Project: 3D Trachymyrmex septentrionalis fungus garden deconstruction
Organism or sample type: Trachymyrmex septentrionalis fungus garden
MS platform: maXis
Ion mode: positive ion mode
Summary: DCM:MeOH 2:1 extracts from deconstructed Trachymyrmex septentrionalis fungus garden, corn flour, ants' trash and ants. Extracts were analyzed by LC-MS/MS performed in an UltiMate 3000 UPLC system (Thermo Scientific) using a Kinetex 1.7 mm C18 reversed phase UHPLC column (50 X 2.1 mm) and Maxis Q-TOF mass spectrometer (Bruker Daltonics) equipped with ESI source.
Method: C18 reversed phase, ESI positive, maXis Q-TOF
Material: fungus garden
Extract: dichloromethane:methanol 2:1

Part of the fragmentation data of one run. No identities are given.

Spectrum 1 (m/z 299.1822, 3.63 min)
107.0520;3
109.1029;5
116.1076;10
123.1155;3
145.0489;12
155.1062;3
170.1148;3
184.1048;3
202.1086;22
203.1097;3
216.1251;4
223.1692;4
229.0722;3
237.1518;3
242.1313;3
257.0688;7
275.0783;9
299.1818;100

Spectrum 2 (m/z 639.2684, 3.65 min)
239.0567;8
257.0690;23
275.0801;100
276.0864;11
439.1625;54
440.1680;12
441.1733;3

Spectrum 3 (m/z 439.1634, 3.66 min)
102.0929;4
159.0649;5
166.1600;3
202.1087;15
216.1238;9
221.0509;5
225.0808;3
231.0908;8
239.0595;17
239.1330;8
240.0603;3
257.0229;3
257.0685;34
275.0797;100
276.0847;17

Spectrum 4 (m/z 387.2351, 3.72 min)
109.0229;2
110.0749;2
159.0896;3
167.0063;1
169.0888;1
173.0782;32
187.0584;12
210.1070;2
229.0244;1
247.0967;2
256.0598;2
316.1475;2
356.1939;1
369.2216;17
370.2300;4
371.2148;2
385.2200;6
387.2330;100

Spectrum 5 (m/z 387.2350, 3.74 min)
100.0518;2
116.0218;2
127.0371;3
144.0710;2
173.0814;16
184.0940;3
187.0628;16
199.1484;2
202.1095;3
221.0051;2
248.2029;2
284.0385;2
329.2379;5
345.1804;2
369.2241;25
370.2286;4
385.2082;5
387.2314;100

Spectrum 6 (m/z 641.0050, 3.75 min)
112.0888;7
127.0254;7
129.1027;13
147.0488;8
231.0741;8
257.0972;7
324.2158;7
384.2928;7
439.1808;7
487.9205;7
496.3990;7
520.9874;7
582.0192;11
602.0220;100
603.0208;18
604.0179;7
622.0201;15
640.9957;30

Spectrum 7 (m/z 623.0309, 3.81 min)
269.9334;4
289.9391;6
290.9240;4
331.9504;10
351.9561;8
353.9520;4
393.9673;17
413.9729;13
415.9677;12
455.9820;19
457.9799;7
475.9887;19
477.9850;33
478.9884;5
540.0016;93
541.0051;10
558.0113;34
623.0281;100

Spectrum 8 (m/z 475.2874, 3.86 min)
217.1082;3
261.1308;9
275.1102;69
276.1159;6
399.2663;3
417.2830;3
457.2766;61
458.2803;13
459.2800;2
473.2771;7
475.2872;100

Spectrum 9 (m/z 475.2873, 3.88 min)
261.1327;14
275.1100;57
276.1134;3
417.2830;6
455.2598;2
457.2767;39
458.2781;11
459.2762;2
473.2736;6
475.2867;100

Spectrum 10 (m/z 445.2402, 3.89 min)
95.0881;2
102.0916;6
173.0789;3
190.0503;3
202.1094;9
203.1061;3
221.0706;6
231.0853;36
232.0919;4
237.1468;3
251.0778;6
257.0754;3
284.1882;3
297.0605;2
387.2155;3
427.2269;16
430.2209;2
445.2408;100

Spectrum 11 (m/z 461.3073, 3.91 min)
124.1225;2
145.0516;5
159.0996;2
178.1344;2
201.1120;2
202.1089;13
203.1105;3
212.0648;2
240.0669;2
247.0516;3
258.1677;6
261.1279;5
265.0616;3
326.0834;2
331.2224;2
443.2081;2
459.2766;2
461.3076;100

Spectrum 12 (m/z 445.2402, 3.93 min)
102.0913;1
159.1155;1
202.1109;4
231.0847;32
232.0818;2
240.1584;2
245.1442;1
287.0990;1
371.1643;3
387.2367;7
388.2396;2
389.2460;1
409.2287;1
427.2265;11
428.2299;3
445.2399;100

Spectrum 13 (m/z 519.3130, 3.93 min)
137.0270;2
149.1005;2
173.1163;2
213.0668;3
216.1253;2
248.0544;3
261.1337;5
305.1606;6
319.1349;63
320.1379;9
443.2947;4
461.3036;4
483.1832;3
501.3029;45
502.3119;9
517.3065;3
519.3126;100

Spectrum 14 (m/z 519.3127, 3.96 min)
112.0789;2
133.0695;1
201.0976;2
205.0975;2
213.0678;1
261.1339;2
305.1024;2
305.1565;10
306.1639;2
319.1360;34
320.1397;4
321.1137;2
321.1469;2
461.3013;4
501.3072;23
502.3121;5
517.2944;4
519.3142;100

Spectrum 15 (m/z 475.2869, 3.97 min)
261.1317;5
275.1103;100
276.1139;13
417.2834;7
439.2665;10
457.2780;33
458.2789;8
475.2878;99

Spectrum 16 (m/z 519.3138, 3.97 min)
261.1361;2
305.1556;4
319.1361;59
320.1371;8
321.1375;2
443.2936;6
461.3093;3
483.2867;2
501.3025;45
502.3073;8
519.3130;100

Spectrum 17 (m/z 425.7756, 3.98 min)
123.1187;22
166.0635;3
202.1081;34
203.1159;7
222.0397;4
231.0695;4
232.0978;9
234.1095;14
245.1481;9
266.0810;100
267.0832;19
268.0951;7
278.1017;7
285.1833;7
331.2075;6
364.0882;4
379.1679;4
384.7317;4

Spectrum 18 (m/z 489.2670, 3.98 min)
217.1032;2
234.1095;3
275.1103;64
276.1151;7
415.1893;3
431.2576;6
471.2543;29
472.2614;5
489.2666;100

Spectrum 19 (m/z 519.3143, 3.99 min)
261.1322;4
319.1362;93
320.1400;12
461.3090;3
483.2921;23
484.2972;6
501.3033;48
502.3068;13
519.3143;100

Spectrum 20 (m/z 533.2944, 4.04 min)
108.0495;2
120.0855;2
185.1083;2
261.1286;5
284.1971;2
319.1343;56
320.1362;12
321.1382;5
457.2820;2
459.2104;3
475.2021;2
475.2895;5
490.1577;2
515.2832;19
516.2939;7
531.2987;3
533.2930;100

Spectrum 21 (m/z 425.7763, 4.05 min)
123.1200;5
184.1367;4
202.1078;21
203.1071;4
266.0801;7
268.0973;100
269.0979;18
285.1799;4
327.2220;3
384.7350;4
425.7759;5

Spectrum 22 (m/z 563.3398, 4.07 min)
130.0540;3
171.1149;1
213.1285;2
218.0520;2
247.0963;2
257.0935;1
269.0959;1
281.0661;5
305.1580;2
306.1624;2
363.1623;39
364.1675;4
489.2806;2
505.3359;2
527.3240;4
545.3274;23
546.3347;8
563.3409;100

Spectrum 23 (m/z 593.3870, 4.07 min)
124.9527;5
144.0714;5
188.1064;5
202.1003;5
213.1207;6
231.0725;9
231.1317;5
252.1841;5
275.0746;5
281.0651;5
298.0912;5
331.2135;5
367.2095;5
369.1357;5
395.1180;5
450.2214;5
515.2056;5
593.3861;100

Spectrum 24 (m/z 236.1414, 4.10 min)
124.1152;17
130.0797;5
136.0542;89
138.0504;35
142.1245;100
143.1283;15
144.1269;5
147.1223;7
152.0658;5
153.0807;5
158.0170;6
164.0462;6
185.0546;6
191.0701;7
205.0820;6
216.9456;5
226.9611;5
236.1407;6

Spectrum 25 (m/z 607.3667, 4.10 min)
120.0836;1
144.0790;1
197.1290;1
349.1790;1
407.1867;20
408.1851;5
485.2929;1
531.3370;1
532.3502;1
549.3509;3
550.3682;1
551.3719;1
571.3447;6
572.3514;2
589.3580;29
590.3547;7
591.3624;2
607.3654;100

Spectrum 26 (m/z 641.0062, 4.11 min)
102.0941;9
213.1248;15
288.0643;8
455.9814;9
511.2491;8
519.1241;7
539.9938;8
582.0240;8
599.2252;8
602.0221;100
603.0223;21
622.0235;8
623.2720;8
637.4189;18
638.4208;9
639.3390;12
639.4087;9
641.0112;11

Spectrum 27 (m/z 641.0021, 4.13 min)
102.0528;6
177.1092;14
184.0417;6
189.1549;6
239.1174;6
241.1746;6
314.1806;6
338.1996;8
383.1920;6
456.0738;6
515.0373;6
518.0056;6
562.0041;9
582.0135;13
602.0212;100
603.0271;19
638.4080;6
641.0069;8

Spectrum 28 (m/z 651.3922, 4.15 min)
96.0485;2
136.0773;2
185.1013;1
202.9790;2
362.1499;2
381.2283;1
451.2159;18
452.2137;2
537.1587;2
570.0908;1
576.3876;2
593.3970;4
615.3600;4
633.2997;2
633.3855;17
634.3817;6
635.3892;2
651.3936;100

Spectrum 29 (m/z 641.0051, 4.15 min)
133.0684;8
167.1475;9
180.1038;8
229.1266;8
278.0735;8
327.1720;7
330.0757;17
388.9018;8
511.2424;22
511.2888;9
512.2421;12
513.2474;11
540.0010;9
558.0155;8
582.0189;9
602.0239;100
603.0250;16
622.0422;11

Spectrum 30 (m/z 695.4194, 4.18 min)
181.1023;1
184.0835;2
184.1548;2
193.1290;1
251.1253;1
253.0845;1
281.1560;1
431.2207;2
458.5532;1
495.2417;5
602.0071;2
622.0345;3
627.3397;1
637.4122;2
677.4042;11
678.4167;3
693.4007;3
695.4174;100

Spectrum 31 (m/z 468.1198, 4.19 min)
119.0714;6
202.1073;17
216.1294;7
219.0936;6
234.0669;7
235.1129;6
275.0822;5
285.9663;7
330.0608;7
331.0746;7
337.2033;6
349.0856;6
359.0635;11
425.1929;5
449.0891;6
450.1095;13
451.1071;6
468.1198;100

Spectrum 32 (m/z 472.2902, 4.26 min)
101.0266;12
102.0901;5
123.1182;37
145.0497;11
159.0656;23
176.0933;8
201.1146;14
202.1076;12
216.1232;100
217.1236;14
242.1412;10
258.1698;69
259.1741;12
275.1098;96
284.1855;7
324.2238;10
371.2159;16
457.2763;58

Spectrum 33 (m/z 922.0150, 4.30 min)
171.0745;4
184.1349;4
203.1124;4
259.1062;4
418.8572;5
452.6906;5
497.7026;5
544.9479;4
562.0806;4
644.1997;4
648.1935;4
677.9178;5
748.2622;4
757.7469;4
789.5654;4
831.2267;5
887.3890;5
922.0121;100

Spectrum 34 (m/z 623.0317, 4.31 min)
269.9380;5
287.9477;5
289.9428;6
331.9536;12
351.9591;9
353.9551;5
393.9706;22
413.9764;13
415.9715;15
455.9881;19
457.9825;6
475.9933;22
477.9890;40
478.9892;5
540.0060;100
541.0076;11
558.0164;33
623.0317;94

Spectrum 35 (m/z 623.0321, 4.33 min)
287.9478;5
289.9430;7
331.9541;10
351.9588;9
353.9565;5
393.9712;25
413.9774;16
415.9736;14
455.9874;19
457.9843;7
475.9937;24
477.9899;39
478.9865;5
540.0063;100
541.0098;12
558.0173;36
559.0190;4
623.0317;99

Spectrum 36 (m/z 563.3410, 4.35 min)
162.0543;4
232.0752;5
251.1431;5
252.0792;7
305.1413;7
363.1625;31
364.1558;4
398.0757;7
416.0908;8
505.3261;7
506.3329;5
544.1281;15
545.1298;6
545.2719;5
545.3292;34
546.3284;7
561.1714;6
563.3396;100

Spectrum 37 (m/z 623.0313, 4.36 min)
289.9422;5
331.9529;9
351.9591;8
353.9558;5
373.9645;4
393.9702;19
413.9756;12
415.9702;10
455.9848;17
457.9809;6
475.9910;21
477.9853;34
478.9839;5
540.0026;92
541.0044;12
558.0129;31
623.0260;100

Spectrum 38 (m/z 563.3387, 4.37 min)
203.1386;9
252.0766;10
305.1567;11
324.0349;13
349.1897;32
363.1612;100
364.1648;14
389.1813;16
407.1901;85
408.1986;20
409.1844;12
487.3198;15
505.2939;36
506.3044;16
545.2778;12
545.3265;47
546.2786;9
561.2963;16

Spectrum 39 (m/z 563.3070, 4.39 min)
178.0547;2
183.0333;2
216.1225;2
217.1079;2
224.0323;2
349.1804;8
363.1632;17
364.1396;2
364.1699;4
369.1932;2
407.1865;33
408.1836;5
505.3007;6
506.3358;2
545.3228;8
546.3340;5
561.2884;3
563.3038;100

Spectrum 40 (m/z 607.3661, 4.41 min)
147.0784;3
165.0977;2
201.1294;4
256.0561;4
274.0689;2
349.1956;3
367.2784;2
389.1920;5
393.2125;5
407.1837;12
408.1918;3
451.2184;19
549.3223;4
549.3544;5
589.3521;14
590.3625;7
605.3158;6
607.3615;100

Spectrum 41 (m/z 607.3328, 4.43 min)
109.1037;10
185.1032;13
294.1361;7
307.1693;10
309.1332;7
407.1890;100
408.1884;30
409.1872;9
451.2184;20
452.2306;19
509.0015;8
525.2950;8
549.3583;32
550.3525;13
589.3608;53
590.3666;41
591.3747;14
605.3459;8

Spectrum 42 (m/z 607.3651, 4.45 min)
109.0668;2
123.1210;3
192.7969;2
213.0731;2
237.1344;2
291.0928;2
304.1458;2
337.2050;2
349.1850;2
407.1863;21
408.1964;4
528.2309;2
541.1312;2
549.3275;2
549.3602;4
589.3577;21
590.3469;3
607.3657;100

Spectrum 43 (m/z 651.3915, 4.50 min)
109.1038;4
111.0794;5
291.1415;4
297.0896;6
323.1562;4
328.2115;5
393.2258;8
406.2054;4
451.2193;16
571.2466;4
593.3859;4
595.3702;4
602.0240;5
622.0138;4
627.0979;4
633.3828;19
649.3779;10
651.3938;100

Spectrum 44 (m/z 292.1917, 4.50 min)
102.0929;22
123.1177;21
141.1483;7
145.0463;20
150.0542;8
159.0650;19
162.0730;7
181.0525;7
202.1093;100
203.1103;15
206.1090;8
216.1210;18
223.1380;12
227.1401;14
233.1413;9
245.1491;23
246.1476;15
284.1861;16

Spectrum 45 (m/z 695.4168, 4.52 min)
201.1210;5
217.1035;5
220.1017;11
324.2119;6
327.0950;5
347.9985;5
388.1968;5
389.2058;9
467.2600;6
479.3412;5
495.2637;6
559.1423;5
602.0060;5
622.0310;6
677.4185;16
677.9840;5
693.3855;5
695.4208;100

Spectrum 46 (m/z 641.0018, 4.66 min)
137.1009;8
140.0737;8
184.0746;12
224.1141;8
247.0917;8
252.0523;9
293.2189;11
310.1190;12
315.1193;8
336.1314;9
532.5370;10
539.9922;10
569.2711;8
602.0215;100
603.0228;16
604.0215;7
622.0357;11
637.9672;9

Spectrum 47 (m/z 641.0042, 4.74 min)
130.0983;10
131.0796;8
168.1051;7
209.9675;8
216.1213;11
270.0956;9
282.1814;7
331.1708;7
342.9533;9
347.1757;12
468.2995;9
493.0367;7
508.2548;7
513.0286;7
518.0165;15
602.0226;100
603.0197;12
641.0074;19

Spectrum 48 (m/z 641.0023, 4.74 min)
143.1103;7
162.0172;7
189.1573;7
201.1215;7
216.1134;10
218.0861;7
224.1762;7
343.2243;8
344.0724;7
355.8473;7
392.0396;7
511.3412;8
601.9424;8
602.0240;100
603.0195;12
622.0276;9
637.9631;8
639.1491;7

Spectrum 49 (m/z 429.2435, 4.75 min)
133.0669;3
140.1457;3
145.0518;8
145.1001;3
172.8482;3
202.1083;7
231.0516;3
231.0848;56
232.0857;7
233.0872;4
266.1100;3
273.0999;3
326.2216;4
371.2167;4
383.2335;3
411.2259;3
426.3255;4
429.2441;100

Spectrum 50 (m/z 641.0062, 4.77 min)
109.1004;11
216.1262;10
218.0372;8
231.1541;8
243.0115;7
245.1473;7
321.0757;9
337.1683;8
365.0984;9
371.0962;7
385.1591;8
405.8527;7
455.9928;9
459.1902;10
519.0193;7
561.9979;7
602.0239;100
641.0049;18

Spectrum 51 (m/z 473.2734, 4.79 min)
121.1028;7
147.0798;7
149.0969;8
164.0373;6
175.0991;6
217.0989;6
234.1133;10
236.1675;12
275.1098;92
276.1141;6
287.1959;7
300.1817;6
335.2410;6
346.1404;5
415.2586;7
455.2594;15
471.2736;6
473.2748;100

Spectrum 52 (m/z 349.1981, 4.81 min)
97.1026;7
110.1045;7
123.1079;8
126.0254;7
133.1051;8
145.1049;8
175.0760;7
202.1078;24
203.1128;9
244.1137;7
247.9328;10
249.1066;33
250.1195;8
251.0517;7
291.0519;7
330.0912;8
347.1855;10
349.1974;100

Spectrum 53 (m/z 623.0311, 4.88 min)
287.9475;5
289.9437;8
329.9567;5
331.9535;12
351.9596;10
353.9573;5
393.9690;23
413.9748;15
415.9723;14
455.9861;20
457.9825;6
475.9916;23
477.9881;38
478.9897;5
540.0046;100
541.0083;13
558.0150;31
623.0308;92

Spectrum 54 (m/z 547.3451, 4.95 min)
305.1598;4
363.1633;50
364.1659;7
471.3318;3
472.3292;2
489.3379;4
529.3346;60
530.3384;18
531.3373;4
547.3451;100

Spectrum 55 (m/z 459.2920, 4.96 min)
217.1096;3
275.1102;100
276.1140;12
383.2786;6
441.2812;78
442.2870;27
459.2910;51

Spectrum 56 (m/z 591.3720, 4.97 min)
349.1858;2
407.1881;21
408.1927;3
515.3530;2
533.3687;4
573.3613;40
574.3654;11
575.3696;3
589.3533;2
591.3727;100

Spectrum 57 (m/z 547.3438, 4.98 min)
189.0632;4
273.1078;2
305.1551;5
343.2426;2
363.1642;67
364.1685;9
365.1703;3
379.2123;4
389.1589;5
471.3212;4
489.3427;7
490.3437;3
529.3330;65
530.3402;18
531.3493;3
545.2552;3
545.3141;2
547.3448;100

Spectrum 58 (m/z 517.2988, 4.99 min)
202.1073;2
261.1266;6
291.1034;2
319.1374;71
320.1388;11
321.1388;3
459.2989;2
460.2996;2
499.2879;2
517.2993;100

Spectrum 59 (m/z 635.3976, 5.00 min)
451.2168;13
452.2205;1
559.3829;2
577.3889;3
578.3966;1
617.3888;27
618.3928;7
619.3987;1
635.3983;100

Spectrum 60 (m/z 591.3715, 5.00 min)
163.1512;2
207.0727;1
349.1786;2
365.1602;2
407.1901;24
408.1921;3
515.3687;1
533.3512;4
573.3572;49
574.3657;17
575.3542;4
589.3474;4
591.3699;100

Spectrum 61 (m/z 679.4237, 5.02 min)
349.1913;1
495.2406;5
496.2461;1
603.4034;1
621.4225;2
622.4268;1
661.4122;17
662.4173;5
663.4236;1
677.4052;1
679.4240;100

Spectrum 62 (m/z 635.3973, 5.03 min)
103.0425;2
192.0579;2
202.1017;2
255.1523;1
299.0819;2
345.0633;1
451.2151;10
452.2279;2
559.3715;2
577.4042;2
614.3407;2
617.3860;22
618.0544;1
618.3927;8
619.3951;3
622.0179;1
633.3818;4
635.3984;100

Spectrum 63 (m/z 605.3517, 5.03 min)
102.0914;1
257.1698;1
290.9887;1
317.1013;1
317.9714;1
332.1825;1
349.1808;3
379.1671;1
407.1914;23
408.1865;4
409.1989;1
410.1887;1
423.1615;2
525.3055;3
526.3416;1
547.3522;6
548.3644;1
605.3535;100

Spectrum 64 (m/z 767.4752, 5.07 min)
164.0049;1
176.0996;1
205.0244;1
209.1158;1
216.1234;2
259.1356;1
292.2229;1
321.1939;2
414.0449;2
549.1749;1
583.3022;2
622.3395;1
701.4000;3
702.4114;2
709.4649;2
749.4780;7
750.4672;2
767.4810;100

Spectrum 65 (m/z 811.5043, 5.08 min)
105.0485;2
207.9962;2
282.1597;2
326.2386;2
329.1134;2
333.2032;5
336.2289;2
349.1943;2
355.2201;2
367.1744;2
497.3134;2
576.3033;2
745.4186;2
746.4398;3
753.5034;4
793.4839;8
809.4734;2
811.5003;100

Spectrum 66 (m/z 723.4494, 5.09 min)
103.0418;1
133.0854;1
333.2071;1
355.1838;1
367.1762;1
539.2705;3
540.2685;1
665.4440;2
666.4413;1
705.3678;1
705.4406;11
706.4431;3
707.4426;1
721.4317;1
723.4496;100

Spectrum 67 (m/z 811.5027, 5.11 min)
131.0728;2
162.0280;1
267.1104;1
279.1474;1
291.0273;1
347.1800;1
349.1956;1
403.1378;1
437.2195;1
471.1940;1
497.2794;1
608.3401;2
627.3190;2
628.3359;1
644.0172;1
793.4866;3
794.5001;3
811.4994;100

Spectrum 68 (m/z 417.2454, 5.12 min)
97.1035;21
103.0387;26
103.0777;24
121.0516;20
146.1283;20
147.1139;18
168.1424;17
172.0411;17
175.1455;21
176.1422;17
202.1093;25
213.0724;17
257.1075;19
333.1919;28
333.2251;18
356.1852;34
392.1734;23
417.2432;100

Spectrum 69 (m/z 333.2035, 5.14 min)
123.1179;3
124.1147;2
145.0451;4
159.1164;3
161.0641;2
167.0400;2
171.0337;2
175.0218;2
202.1065;9
216.0675;2
216.1259;2
229.1173;2
259.0822;2
280.1416;2
303.1990;2
315.1887;2
321.1812;2
333.2008;100

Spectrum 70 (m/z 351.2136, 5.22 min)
123.1156;2
203.0607;2
209.0507;3
210.0531;2
211.0944;22
212.1002;2
227.0594;5
228.0614;3
239.0834;2
245.0694;12
246.0720;7
247.0640;2
249.0628;2
249.9730;2
263.0771;3
264.0848;3
267.0789;2
351.2123;100

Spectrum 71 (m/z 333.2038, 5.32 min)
107.0404;4
125.0794;3
132.9634;3
145.0532;5
157.1191;4
159.0666;4
162.0718;4
176.1431;4
185.0920;4
202.1093;13
207.0941;4
228.9230;3
229.0835;3
232.0863;3
243.2004;3
289.0913;4
331.2054;5
333.2023;100

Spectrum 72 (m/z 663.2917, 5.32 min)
95.0878;3
234.9806;4
263.2394;5
333.2044;23
334.2100;9
335.2155;5
337.2741;100
338.2771;22
347.1792;5
349.1693;5
350.1682;8
355.1848;12
367.1764;17
368.1848;12
371.2251;3
602.0294;3

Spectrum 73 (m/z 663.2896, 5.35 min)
261.1096;32
262.1174;5
333.2044;34
334.2074;30
335.2198;100
336.2224;23
337.2345;67
337.2702;16
338.2411;9
349.1987;10

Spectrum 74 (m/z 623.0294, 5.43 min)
289.9417;6
291.9371;4
331.9509;9
351.9574;9
353.9526;4
393.9676;21
395.9649;4
413.9723;14
415.9696;13
455.9832;20
457.9799;5
475.9900;23
477.9843;38
478.9866;5
540.0018;100
541.0054;12
558.0120;32
623.0271;96
